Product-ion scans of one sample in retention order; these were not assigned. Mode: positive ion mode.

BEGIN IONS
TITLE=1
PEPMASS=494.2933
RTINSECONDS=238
70.0695 45
86.0992 24
98.0626 16
126.0588 14
127.0882 6
155.0864 24
167.1251 7
183.1555 56
184.1598 15
195.1151 7
211.1505 37
215.1460 56
216.1459 7
229.1612 10
268.1746 7
308.2072 10
326.2127 12
388.2162 7
389.2217 41
389.7260 18
390.2241 10
391.2364 6
409.2599 9
434.2496 8
437.7503 100
438.2510 67
438.7524 18
462.2437 6
466.2395 10
491.2731 10
END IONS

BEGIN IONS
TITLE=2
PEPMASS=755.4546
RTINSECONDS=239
70.0690 4
115.0909 7
198.1303 12
226.1263 60
227.1297 8
243.1534 3
258.1174 6
268.1754 3
327.1781 5
338.1458 3
355.1733 83
356.1762 15
357.1858 6
372.2005 4
396.2380 5
412.1991 3
426.2490 9
437.2172 4
454.2451 49
455.2478 12
470.2772 3
488.2856 3
497.2879 5
511.2676 3
525.2840 22
526.2875 6
567.3303 5
568.3185 10
569.3205 3
585.3433 100
586.3459 33
587.3484 6
596.3600 8
624.3551 29
625.3583 11
755.4544 18
END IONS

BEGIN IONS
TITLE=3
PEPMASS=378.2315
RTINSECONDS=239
70.0694 21
72.0845 8
84.0485 16
86.1005 51
101.0747 7
102.0593 10
110.0757 22
115.0912 43
129.0717 8
132.1075 20
143.1229 83
144.1271 7
157.0663 6
171.1178 5
183.1192 6
195.0820 6
198.1311 45
201.1284 5
209.1002 5
212.1101 7
213.0939 6
226.1264 100
226.1625 6
227.1299 11
230.1204 11
231.1309 24
232.1360 6
240.1058 8
241.0902 10
251.1646 5
258.1176 20
310.1526 8
327.1814 6
338.1482 7
355.1741 48
356.1781 6
END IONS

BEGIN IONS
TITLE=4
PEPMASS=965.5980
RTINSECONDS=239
183.1553 4
211.1513 7
215.1467 3
308.2076 5
316.1976 1
331.1728 1
391.2480 1
393.2989 1
409.2585 3
421.2952 3
504.3342 1
522.3471 4
523.3529 1
537.3196 3
541.3152 3
620.3590 2
632.3979 2
638.3738 5
639.3760 2
650.4094 7
651.4128 3
707.4348 1
723.4632 2
733.4507 4
734.4450 2
751.4590 23
752.4632 10
753.4658 2
755.4534 3
756.4600 1
852.5103 10
853.5151 5
854.5172 1
947.5881 2
948.5833 2
965.5978 100
END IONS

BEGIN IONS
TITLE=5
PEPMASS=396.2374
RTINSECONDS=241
70.0694 10
84.0485 52
86.1005 48
102.0592 33
112.0913 22
115.0911 13
120.0850 32
139.0551 21
141.1079 12
155.1238 23
157.0671 15
158.0984 9
166.0924 20
175.1253 52
181.0670 44
183.1194 45
185.1099 19
199.0783 27
199.1873 15
200.1465 36
209.0632 18
226.0899 22
228.1420 9
253.1745 46
262.1639 10
263.1483 18
270.2011 10
271.1865 10
288.2124 65
289.2161 10
294.1548 52
295.1572 8
305.1711 69
306.1748 11
322.1981 100
323.2015 18
END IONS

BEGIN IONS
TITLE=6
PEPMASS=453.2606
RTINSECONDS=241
86.1005 42
87.0595 29
88.0435 21
102.0594 43
112.0912 21
120.0856 23
139.0551 16
157.0665 44
166.0923 24
171.0823 29
175.1253 35
181.0673 32
183.1192 15
185.0616 20
199.0784 45
199.1879 15
200.1465 58
209.0633 22
216.1053 64
226.0904 32
227.0745 28
228.1423 27
244.1015 43
253.1746 45
254.0859 16
263.1496 16
288.2125 47
305.1716 70
306.1730 14
322.1982 100
323.2019 17
339.1768 17
367.1734 15
401.3008 26
435.2863 87
436.2898 24
END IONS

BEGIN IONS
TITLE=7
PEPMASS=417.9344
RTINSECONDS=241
70.0689 15
72.0852 6
84.0854 13
86.1006 8
112.0915 10
115.0906 6
119.0544 6
129.1069 71
130.1088 6
136.0807 100
137.0841 8
181.1402 10
185.1106 9
210.1656 8
212.1481 11
230.1565 33
233.1366 24
235.1519 14
238.1637 5
239.1587 28
254.1578 12
256.1769 19
261.1309 10
270.1896 8
275.1591 15
281.1958 6
295.1773 6
311.2175 16
321.1662 11
325.2337 6
327.2130 6
329.2298 34
330.2345 7
338.1907 6
369.2617 14
402.2315 6
END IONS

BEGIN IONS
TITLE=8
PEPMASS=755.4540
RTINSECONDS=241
115.0912 6
198.1316 12
226.1261 70
227.1290 9
243.1549 3
258.1181 5
285.1991 3
327.1779 6
338.1458 4
355.1736 91
356.1774 18
357.1860 6
360.2219 3
372.1986 4
396.2358 4
412.1965 5
426.2491 10
437.2191 4
454.2459 48
455.2488 18
470.2746 3
488.2898 5
497.2886 5
511.2679 3
525.2834 18
526.2845 6
567.3345 4
568.3189 9
585.3431 100
586.3466 30
587.3486 6
596.3615 7
624.3558 25
625.3589 10
752.3901 5
755.4554 15
END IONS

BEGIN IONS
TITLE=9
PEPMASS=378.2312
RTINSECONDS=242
70.0694 31
84.0479 36
84.0834 9
86.1007 40
101.0738 11
102.0607 18
110.0760 75
112.0900 20
115.0914 29
120.0864 10
129.1072 20
132.1068 31
143.1236 62
155.0970 11
162.1079 9
183.1187 9
183.1551 24
195.1208 10
198.1327 25
226.1251 63
226.1665 11
227.1277 14
230.1252 12
231.1313 100
232.1370 13
241.0873 13
246.1739 24
251.1642 26
253.1784 9
254.1694 15
266.1389 11
271.1971 16
308.6975 9
355.1723 27
365.2395 12
366.2468 10
END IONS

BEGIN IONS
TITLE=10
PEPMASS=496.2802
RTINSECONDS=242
70.0692 17
120.0846 51
121.0887 6
129.1066 16
130.0905 10
141.1067 51
142.1089 5
147.1178 15
169.1028 44
170.1059 5
186.1289 5
199.1139 40
201.1286 8
204.1406 45
217.1401 62
218.1429 10
219.1552 6
227.1093 100
228.1125 15
229.1237 5
245.1354 27
246.1382 5
298.1841 6
326.1808 44
327.1829 8
338.6966 13
339.1990 7
351.2131 49
352.2162 11
374.1820 17
445.2574 11
450.2834 19
451.2879 5
460.7614 8
461.2615 6
473.2536 12
END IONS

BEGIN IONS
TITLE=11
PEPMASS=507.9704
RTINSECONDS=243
70.0693 20
86.1015 19
125.0754 9
127.0915 62
129.1070 20
133.0651 13
155.0863 100
156.0905 12
159.0959 27
175.1240 29
183.1183 11
183.1548 22
185.1707 44
197.1339 11
211.1525 11
213.0932 17
213.1666 25
214.1648 9
226.1251 35
228.1372 9
230.1195 62
231.1246 16
240.1757 18
244.0995 15
256.1505 15
263.1470 9
268.1718 20
284.1468 9
286.1996 11
325.1965 17
339.2158 13
339.2505 9
399.1757 13
464.7654 33
465.2690 19
468.2588 30
END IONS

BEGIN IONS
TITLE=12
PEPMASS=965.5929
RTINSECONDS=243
183.1546 5
211.1501 8
215.1461 3
308.2050 6
316.1955 2
391.2452 1
393.2971 2
409.2569 4
421.2931 4
504.3340 1
522.3447 4
523.3395 1
537.3198 3
541.3153 3
545.3050 2
620.3564 1
632.3888 2
638.3691 5
639.3765 2
650.4062 9
651.4078 4
707.4297 1
723.4611 2
733.4446 5
734.4468 3
751.4558 26
752.4573 11
753.4614 3
755.4509 3
756.4525 1
852.5039 11
853.5090 5
854.5148 1
947.5822 2
948.5837 2
965.5927 100
END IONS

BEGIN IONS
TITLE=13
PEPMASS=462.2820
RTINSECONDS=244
70.0688 25
86.0995 29
112.0897 10
115.0899 7
136.0792 100
137.0831 10
157.1122 5
183.1527 8
185.1078 5
211.1528 6
233.1339 79
234.1382 14
235.1483 46
236.1499 7
239.1551 33
261.1294 41
262.1345 9
263.1451 21
275.1553 18
295.1718 19
321.1644 14
338.1885 6
349.1948 8
360.2008 10
391.2532 6
402.2226 24
403.2293 7
405.7386 72
406.2387 32
406.7447 7
419.2497 25
434.2488 33
435.2506 9
437.2595 18
438.2632 6
451.2788 16
END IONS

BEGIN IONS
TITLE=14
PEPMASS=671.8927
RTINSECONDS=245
70.0687 3
166.0656 3
211.1504 2
223.1605 3
229.1605 46
230.1629 8
234.1301 2
251.1566 12
252.1126 3
308.2077 2
312.1775 2
326.2153 100
327.2189 19
328.2194 2
339.1495 3
340.1709 8
341.1717 3
365.1977 7
408.2140 2
425.2550 3
434.2255 5
435.2221 2
452.2368 14
452.7462 5
453.2509 8
454.2572 3
509.2953 3
537.3218 7
547.3101 11
548.3165 2
565.3232 18
566.3275 4
END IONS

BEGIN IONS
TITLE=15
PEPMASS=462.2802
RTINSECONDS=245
70.0682 31
86.0990 37
112.0905 13
115.0887 7
126.0613 5
136.0789 100
137.0819 11
157.1107 5
197.1311 7
217.1379 9
233.1332 59
234.1365 8
235.1485 35
236.1522 5
239.1544 30
240.1582 7
245.1186 8
261.1291 28
262.1314 7
263.1433 12
275.1517 11
295.1719 12
321.1620 14
349.1913 10
360.2032 7
391.2495 5
402.2199 14
403.2253 5
405.7374 36
406.2375 18
406.7397 5
419.2477 11
434.2478 22
437.2585 14
438.2623 5
451.2759 13
END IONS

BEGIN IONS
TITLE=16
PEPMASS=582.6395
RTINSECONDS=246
70.0678 14
84.0828 12
110.0736 41
115.0898 8
120.0826 11
129.1048 50
136.0792 14
155.0979 10
169.1374 26
181.1028 14
183.1507 11
197.1315 20
209.0965 12
217.1352 21
226.1608 52
240.1395 8
261.1303 13
263.1438 100
264.1470 29
266.1663 27
267.1721 8
274.1561 12
320.1681 8
326.1780 20
377.1968 13
385.6957 9
389.2193 17
395.2103 23
396.2201 8
437.7438 26
489.2425 8
498.2664 12
526.2496 16
551.3402 8
579.8021 13
580.3071 9
END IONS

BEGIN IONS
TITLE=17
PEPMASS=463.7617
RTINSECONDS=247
70.0683 30
84.0479 8
86.0977 7
98.0633 6
101.0745 8
120.0838 27
126.0580 11
136.0783 5
148.0639 7
167.1212 5
169.1377 22
181.1005 12
195.1167 17
197.1327 22
198.1347 4
209.0932 8
217.1376 37
218.1422 7
227.1052 8
233.1684 5
245.1203 100
246.1247 14
261.1645 4
294.1857 15
314.1897 6
342.1884 43
343.1900 7
355.1701 7
358.2194 17
359.2252 4
413.2625 8
427.2783 22
441.2560 14
442.2609 4
455.2754 30
456.2754 10
END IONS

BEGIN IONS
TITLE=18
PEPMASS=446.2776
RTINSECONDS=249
70.0684 22
86.0993 12
101.0736 11
115.0903 9
126.0587 4
154.1626 4
183.1536 19
198.0917 4
198.1283 13
200.1437 6
211.1493 16
225.1010 5
226.0875 8
226.1231 61
227.1266 7
229.1604 100
230.1626 12
243.1158 15
261.1609 4
295.1469 5
308.1701 5
312.1725 16
321.1981 11
323.1422 6
326.2149 32
327.2180 5
339.2097 13
340.1686 69
340.2134 5
341.1697 13
408.2310 14
409.2344 5
425.2594 26
426.2595 6
436.2270 8
437.2282 4
END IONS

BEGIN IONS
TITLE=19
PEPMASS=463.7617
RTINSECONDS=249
70.0680 33
84.0474 10
86.0979 12
120.0843 27
126.0573 13
129.1082 8
136.0786 11
148.0629 6
169.1379 16
181.1017 8
195.1150 13
197.1334 21
198.1321 6
209.0968 15
217.1383 46
218.1367 5
227.1061 8
230.1579 7
245.1214 100
246.1273 14
256.1497 6
314.1935 8
342.1876 33
343.1899 6
352.1666 11
355.1699 8
358.2203 14
359.2181 8
375.2421 7
408.7076 26
409.2122 11
413.2661 7
427.2774 21
441.2593 11
455.2757 33
456.2780 10
END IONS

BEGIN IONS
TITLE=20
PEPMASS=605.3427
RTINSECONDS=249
86.0996 7
101.0734 5
119.0516 6
127.0904 10
129.1053 7
136.0788 100
137.0821 11
155.0854 32
175.1229 12
181.1016 46
182.1040 5
183.1544 20
211.1495 14
213.1656 7
240.1727 12
256.1500 6
258.0841 5
266.1207 9
268.1714 27
275.1056 8
286.1969 7
292.1375 14
303.2198 6
339.2443 7
349.1573 6
351.2107 18
352.2096 6
367.2394 8
378.2251 6
379.2087 10
399.1760 6
464.7623 15
465.2599 14
465.7585 5
478.2734 7
530.3517 12
END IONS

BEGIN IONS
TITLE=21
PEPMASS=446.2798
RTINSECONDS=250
70.0687 26
86.1008 19
101.0735 13
115.0890 11
126.0581 5
136.0806 5
154.1632 5
181.0655 5
183.1547 19
184.1586 5
198.0914 7
198.1298 14
200.1451 6
211.1499 20
226.0903 9
226.1246 53
227.1288 8
229.1612 100
230.1644 15
243.1138 10
261.1646 6
295.1494 7
312.1752 20
321.2002 13
323.1480 5
326.2158 33
327.2187 6
338.1924 5
339.2108 20
340.1697 78
341.1713 13
408.2358 13
425.2613 23
426.2635 6
436.2318 10
437.2291 5
END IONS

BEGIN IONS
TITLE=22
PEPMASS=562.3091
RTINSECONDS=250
70.0689 10
120.0842 23
129.1061 10
136.0802 4
166.0909 10
169.1385 8
181.1021 7
197.1333 8
209.0981 7
217.1394 11
226.1614 25
227.1635 4
233.1357 3
245.1353 7
261.1302 4
263.1459 100
264.1490 17
274.1613 3
292.1715 3
303.1836 6
303.6874 3
317.1815 4
320.1692 4
326.1799 12
352.7198 3
355.2217 5
371.2172 3
373.2332 13
374.2355 3
389.2300 10
390.2313 3
489.2478 5
508.3050 5
518.2863 5
536.3008 25
537.3049 8
END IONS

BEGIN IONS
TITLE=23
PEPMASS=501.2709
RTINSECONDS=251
70.0688 19
120.0838 11
127.0902 6
133.0646 11
136.0791 17
155.0860 33
156.0894 5
183.1549 20
184.1597 4
204.1442 7
213.0930 30
214.0968 5
217.1395 12
230.1198 100
231.1222 14
233.1328 16
240.1762 10
245.1357 12
252.1409 14
261.1303 20
262.1305 4
269.1697 5
301.1986 9
302.1584 6
318.1548 3
329.1949 5
337.2327 29
338.2372 5
365.2277 12
366.2317 3
387.2118 4
390.1899 5
399.2129 9
408.2026 7
476.2679 6
484.3030 5
END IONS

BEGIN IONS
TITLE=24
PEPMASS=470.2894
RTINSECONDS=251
70.0683 15
84.0486 7
84.0841 19
86.1000 21
110.0740 12
112.0897 9
115.0907 7
125.0738 10
127.0888 16
129.1057 100
130.0683 6
130.1089 8
136.0795 37
155.0895 6
159.0968 21
175.0932 11
212.1456 6
226.1621 16
230.1561 12
231.1297 13
233.1329 22
234.1382 6
235.1508 11
239.1562 15
251.1638 9
256.1506 28
257.1547 8
261.1321 13
272.1844 13
284.1473 36
285.1486 9
295.1753 7
397.2320 9
434.2538 9
437.2589 6
451.2796 12
END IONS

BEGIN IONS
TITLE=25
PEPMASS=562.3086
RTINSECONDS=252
70.0686 16
102.0577 3
120.0844 29
129.1058 14
136.0800 4
166.0910 10
169.1379 10
181.1022 8
197.1335 8
209.0975 6
217.1394 12
226.1610 29
227.1642 4
245.1349 7
261.1314 5
263.1460 100
264.1493 16
274.1629 3
292.1731 4
303.1829 6
317.1810 4
320.1695 4
326.1794 12
327.1815 3
352.7193 3
355.2224 6
361.2321 3
371.2175 3
373.2330 14
374.2345 3
389.2288 11
489.2488 4
508.3044 5
518.2864 4
536.3005 24
537.3026 8
END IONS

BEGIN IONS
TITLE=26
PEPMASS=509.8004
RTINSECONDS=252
86.1001 100
102.0589 11
136.0801 14
138.0960 12
141.1063 19
155.1220 17
175.1239 15
183.1175 86
184.1212 12
199.0758 16
200.1454 53
211.1138 42
216.1041 36
226.0875 23
227.0728 11
228.1401 58
229.1420 12
244.0990 94
245.1017 12
253.1739 26
288.2082 18
305.1685 45
312.1636 11
322.1959 54
323.1990 11
339.1750 14
341.1186 20
357.1856 21
358.1453 34
401.2982 15
409.1818 14
418.2555 11
435.2830 57
436.2845 14
454.2026 11
471.2317 14
END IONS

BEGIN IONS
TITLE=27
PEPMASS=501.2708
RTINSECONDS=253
70.0686 20
120.0848 13
127.0910 8
133.0645 12
136.0787 22
137.0838 4
155.0861 42
156.0886 4
183.1545 28
204.1417 6
213.0927 29
214.0939 6
217.1394 21
224.1456 5
230.1194 100
231.1255 11
233.1341 25
240.1767 12
245.1344 16
252.1391 15
261.1279 14
262.1339 5
269.1647 6
301.1996 12
329.1948 6
337.2311 28
338.2354 6
365.2267 17
366.2303 5
387.2127 5
390.1947 6
399.2143 9
408.2033 12
415.2112 5
476.2657 5
484.3020 5
END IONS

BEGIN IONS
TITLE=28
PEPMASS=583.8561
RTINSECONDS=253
70.0687 9
84.0842 13
86.0990 10
125.0747 10
127.0908 18
129.1058 100
130.1093 9
136.0805 12
159.0967 12
175.0952 18
226.1610 17
230.1562 11
233.1345 16
235.1498 7
239.1556 8
244.1339 7
256.1530 22
260.1485 6
261.1315 11
263.1446 7
272.1837 7
284.1469 42
285.1480 7
397.2338 9
405.7392 17
406.2402 11
434.2501 10
437.2643 5
451.2799 8
455.3026 6
499.2802 5
516.3062 6
525.2953 8
550.3489 17
551.3508 5
554.3754 6
END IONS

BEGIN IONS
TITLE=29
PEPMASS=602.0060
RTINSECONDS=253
70.0682 21
72.0834 12
120.0835 35
129.1051 33
141.1050 7
143.1204 39
144.1221 6
169.1014 9
171.1160 28
186.1276 18
199.1112 42
201.1275 9
216.1015 8
217.1375 100
218.1409 13
227.1072 89
228.1107 13
240.1384 13
243.1394 11
244.0957 8
245.1331 35
246.1367 7
315.1706 6
326.1779 38
327.1783 7
333.2018 7
374.1786 12
375.1934 6
444.2355 6
445.2518 6
462.2433 9
471.2339 7
473.2479 7
544.9684 23
545.3035 18
545.6356 9
END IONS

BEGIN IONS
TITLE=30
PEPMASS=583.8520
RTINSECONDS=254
70.0688 9
84.0839 9
86.0993 12
125.0739 10
127.0891 28
129.1049 100
130.1065 6
136.0788 15
159.0953 9
175.0941 21
226.1604 16
230.1553 11
233.1326 19
235.1490 5
239.1554 7
244.1343 9
256.1501 24
260.1486 9
261.1291 21
263.1462 7
272.1810 8
284.1438 39
285.1469 9
327.2114 5
397.2325 14
402.2186 6
405.7366 19
406.2376 12
434.2518 6
451.2754 6
455.3043 12
499.2762 8
525.2911 8
550.3460 16
551.3469 6
554.3741 6
END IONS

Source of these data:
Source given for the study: food metagenome
Instrument: maXis
Study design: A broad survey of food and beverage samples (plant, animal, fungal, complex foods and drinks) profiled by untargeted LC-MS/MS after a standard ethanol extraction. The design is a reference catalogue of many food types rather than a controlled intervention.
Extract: ethanol-water (19:1)
Method: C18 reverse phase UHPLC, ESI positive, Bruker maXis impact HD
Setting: solid material, frozen
Material: Cheese_cow_semi_hard_or_soft
Title: GFOP - Food - Beverage - Data set 1
